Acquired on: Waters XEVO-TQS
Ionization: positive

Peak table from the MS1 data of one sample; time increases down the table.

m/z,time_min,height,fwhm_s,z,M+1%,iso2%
516.106,5.75,1.3e7,11,-,-,-
751.146,5.75,1.2e7,20,-,-,-
460.159,5.75,1.0e7,7,-,-,-
622.042,5.79,1.4e7,13,-,-,-
401.971,5.79,1.3e7,21,-,-,-
800.047,5.79,1.3e7,25,-,-,-
761.259,5.81,1.3e7,28,-,-,-
534.349,5.81,1.3e7,28,-,-,-
798.319,5.81,1.1e7,5,-,-,-
610.201,5.82,1.3e7,14,-,-,-
516.234,5.82,1.2e7,7,-,-,-
799.279,5.84,1.7e7,210,-,-,-
533.965,5.84,1.4e7,12,-,-,-
268.498,5.84,1.3e7,7,-,-,-
162.225,5.86,1.4e7,37,-,-,-
751.018,5.86,1.3e7,19,-,-,-
341.605,5.86,1.2e7,9,-,-,-
799.791,5.88,1.3e7,13,-,-,-
181.367,5.88,1.3e7,15,-,-,-
798.575,5.90,1.9e7,228,-,-,-
356.905,5.90,1.8e7,200,-,-,-
250.445,5.90,1.1e7,9,-,-,-
799.535,5.92,1.4e7,19,-,-,-
622.298,5.92,1.3e7,22,-,-,-
750.954,5.92,1.2e7,16,-,-,-
798.767,5.93,1.9e7,228,-,-,-
799.215,5.93,1.6e7,208,-,-,-
357.097,5.93,1.5e7,118,-,-,-
542.094,5.93,1.2e7,14,-,-,-
402.099,5.95,1.4e7,103,-,-,-
516.362,5.95,1.1e7,11,-,-,-
799.151,5.97,1.7e7,216,-,-,-
799.471,5.97,1.5e7,168,-,-,-
387.760,5.97,1.3e7,40,-,-,-
799.919,5.99,1.4e7,36,-,-,-
251.213,6.01,1.4e7,15,-,-,-
710.054,6.01,1.3e7,11,-,-,-
799.663,6.03,1.3e7,30,-,-,-
533.837,6.03,1.2e7,21,-,-,-
622.106,6.04,1.4e7,16,-,-,-
